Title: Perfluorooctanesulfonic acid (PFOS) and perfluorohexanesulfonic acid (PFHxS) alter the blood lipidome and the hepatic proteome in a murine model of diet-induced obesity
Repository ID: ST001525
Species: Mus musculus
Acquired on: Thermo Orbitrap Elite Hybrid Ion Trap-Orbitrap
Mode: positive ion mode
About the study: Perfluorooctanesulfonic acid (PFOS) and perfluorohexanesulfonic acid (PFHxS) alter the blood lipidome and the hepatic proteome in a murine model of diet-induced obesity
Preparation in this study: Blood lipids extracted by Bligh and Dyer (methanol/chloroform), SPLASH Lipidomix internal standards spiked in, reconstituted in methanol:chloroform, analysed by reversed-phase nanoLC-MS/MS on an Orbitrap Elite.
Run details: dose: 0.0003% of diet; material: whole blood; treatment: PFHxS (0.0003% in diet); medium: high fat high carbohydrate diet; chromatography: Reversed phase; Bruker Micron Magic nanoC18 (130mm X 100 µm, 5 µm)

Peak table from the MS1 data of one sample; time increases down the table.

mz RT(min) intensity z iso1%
428.891 29.77 5.6e3 - -
434.882 29.77 4.2e3 - -
452.870 29.77 3.9e3 - -
454.867 29.77 3.0e3 - -
450.873 29.77 2.4e3 - -
456.864 29.77 1.3e3 - -
436.879 29.77 1.3e3 - -
389.251 29.77 1.1e3 - -
421.220 29.77 7.7e2 - -
356.103 29.84 1.6e3 - -
392.241 29.89 1.5e3 - -
432.090 29.89 1.3e3 - -
383.206 29.92 7.1e2 - -
476.270 29.92 7.1e2 - -
352.248 30.04 1.2e3 - -
563.304 30.04 7.5e2 - -
558.349 30.06 9.3e2 - -
469.329 30.11 1.2e3 - -
565.335 30.11 7.3e2 - -
359.240 30.11 6.9e2 - -
464.131 30.18 7.8e2 - -
872.818 30.24 6.9e2 - -
423.199 30.28 1.2e3 - -
743.194 30.28 8.5e2 - -
602.375 30.32 1.2e3 - -
399.178 30.32 8.2e2 - -
686.396 30.32 7.9e2 - -
414.090 30.32 6.8e2 - -
464.150 30.38 7.1e2 - -
407.241 30.43 9.2e2 - -
685.845 30.48 6.7e2 - -
469.106 30.50 8.1e2 - -
430.888 30.54 7.3e3 - -
432.885 30.54 5.9e3 - -
428.891 30.54 4.3e3 - -
434.882 30.54 2.3e3 - -
405.225 30.54 7.3e2 - -
651.356 30.57 6.7e2 - -
433.090 30.59 7.5e2 - -
452.870 30.61 2.2e3 - -
454.867 30.61 1.8e3 - -
646.401 30.61 1.3e3 - -
730.422 30.61 1.0e3 - -
450.873 30.61 8.6e2 - -
447.293 30.64 2.1e3 1 31
425.311 30.64 8.7e2 - -
442.338 30.64 7.5e2 - -
471.307 30.68 7.2e2 - -
465.282 30.68 7.2e2 - -
582.103 30.73 8.3e2 - -
413.097 30.77 1.6e3 - -
695.382 30.77 7.0e2 - -
690.427 30.80 1.1e3 - -
774.449 30.80 8.6e2 - -
690.159 30.85 8.3e2 - -
751.439 30.87 1.5e3 1 47
449.096 30.94 7.9e2 - -
451.268 31.04 1.5e3 - -
476.109 31.04 1.4e3 - -
734.453 31.04 9.9e2 - -
464.150 31.04 7.5e2 - -
415.070 31.04 7.3e2 - -
441.072 31.07 7.6e3 1 22
481.064 31.07 4.0e3 1 27
459.083 31.07 3.2e3 1 35
392.241 31.07 1.1e3 - -
373.220 31.07 1.1e3 - -
352.248 31.11 8.0e2 - -
356.073 31.14 1.8e3 - -
432.091 31.14 1.1e3 - -
517.314 31.14 7.1e2 - -
655.122 31.14 7.1e2 - -
832.241 31.19 7.3e2 - -
778.479 31.21 7.4e2 - -
550.217 31.23 1.4e3 - -
661.392 31.23 1.0e3 - -
432.069 31.23 6.7e2 - -
492.265 31.26 9.2e2 - -
507.101 31.28 1.3e3 - -
419.030 31.28 6.8e2 - -
815.214 31.32 8.9e2 - -
674.390 31.34 8.7e2 - -
465.246 31.37 1.6e3 1 34
464.143 31.39 5.8e3 - -
682.904 31.39 8.7e2 2 67
487.116 31.39 8.6e2 - -
405.225 31.39 6.8e2 - -
583.309 31.41 7.1e2 - -
432.072 31.44 1.5e3 - -
361.199 31.44 1.4e3 - -
476.199 31.44 9.1e2 - -
414.061 31.46 6.6e3 1 24
491.261 31.46 2.8e3 - -
523.132 31.46 1.5e3 - -
452.870 31.49 5.1e3 - -
454.867 31.49 4.2e3 - -
450.873 31.49 2.4e3 - -
371.316 31.49 2.2e3 1 31
389.251 31.49 1.6e3 - -
456.864 31.49 1.5e3 - -
617.137 31.49 1.0e3 - -
704.917 31.49 7.7e2 - -
565.299 31.49 7.3e2 - -
447.293 31.49 7.3e2 - -
428.891 31.51 8.3e3 - -
434.882 31.51 5.3e3 - -
454.053 31.51 1.6e3 - -
431.092 31.51 1.6e3 - -
436.879 31.51 1.6e3 - -
696.403 31.51 1.0e3 2 78
421.329 31.51 8.1e2 - -
447.346 31.51 8.0e2 - -
415.273 31.51 7.7e2 - -
419.278 31.51 6.8e2 - -
359.064 31.55 6.6e2 - -
464.150 31.55 6.5e2 - -
705.419 31.58 7.5e2 - -
507.293 31.58 7.1e2 - -
718.416 31.61 1.1e3 - -
726.930 31.63 8.1e2 - -
376.202 31.63 6.6e2 - -
729.407 31.67 7.0e2 - -
557.309 31.71 6.6e2 - -
471.307 31.73 2.2e3 1 38
601.189 31.73 9.3e2 - -
387.097 31.77 1.0e3 - -
781.824 31.77 7.7e2 - -
740.430 31.77 7.6e2 - -
770.956 31.77 6.5e2 - -
430.888 31.84 1.4e4 - -
432.885 31.84 1.1e4 - -
428.891 31.84 6.8e3 - -
434.882 31.84 4.7e3 - -
452.870 31.84 4.1e3 - -
454.867 31.84 3.5e3 - -
450.873 31.84 2.3e3 - -
547.324 31.84 6.7e2 - -
653.124 31.89 1.8e3 - -
378.233 31.89 7.2e2 - -
443.277 31.91 7.3e2 - -
436.100 31.96 9.4e2 - -
443.141 31.96 9.2e2 - -
698.255 31.99 9.9e2 - -
688.199 31.99 7.1e2 - -
581.102 32.03 2.2e3 - -
540.159 32.06 1.5e3 - -
624.236 32.09 1.1e3 - -
469.105 32.09 8.8e2 - -
586.380 32.09 6.9e2 - -
699.409 32.09 6.5e2 - -
601.087 32.12 1.1e3 - -
557.095 32.12 7.6e2 - -
433.889 32.14 9.3e2 - -
456.864 32.14 8.1e2 - -
449.121 32.17 1.0e3 - -
447.123 32.22 4.1e3 - -
719.382 32.22 7.4e2 - -
577.126 32.24 9.6e3 - -
409.256 32.24 1.1e3 - -
579.122 32.26 2.8e3 - -
714.427 32.26 1.0e3 - -
630.406 32.26 7.5e2 - -
415.273 32.26 7.1e2 - -
463.146 32.29 7.8e3 - -
522.135 32.29 3.8e3 - -
549.303 32.29 8.5e2 - -
527.069 32.32 8.3e2 - -
692.406 32.32 7.1e2 - -
465.143 32.35 1.6e3 1 46
432.090 32.35 1.0e3 - -
615.139 32.37 3.2e3 - -
539.161 32.40 3.7e3 - -
427.281 32.43 7.0e2 - -
566.071 32.43 7.0e2 - -
383.081 32.43 7.0e2 - -
415.246 32.43 6.9e2 - -
691.418 32.43 6.6e2 - -
596.154 32.47 1.9e3 - -
509.272 32.47 1.1e3 - -
404.249 32.47 8.1e2 - -
635.876 32.47 7.4e2 - -
466.127 32.47 6.7e2 - -
431.092 32.49 1.6e3 - -
571.323 32.49 9.9e2 - -
392.213 32.49 7.6e2 - -
643.888 32.49 6.8e2 - -
758.453 32.53 1.3e3 - -
674.432 32.53 1.3e3 - -
665.901 32.57 1.5e3 2 51
657.387 32.57 1.3e3 - -
685.897 32.57 7.2e2 2 68
614.178 32.62 1.4e3 - -
635.374 32.62 1.1e3 - -
580.124 32.62 1.1e3 - -
523.251 32.62 6.6e2 - -
616.139 32.68 1.5e3 - -
718.458 32.68 1.2e3 - -
802.480 32.68 9.8e2 - -
707.910 32.68 7.5e2 - -
680.928 32.68 7.2e2 - -
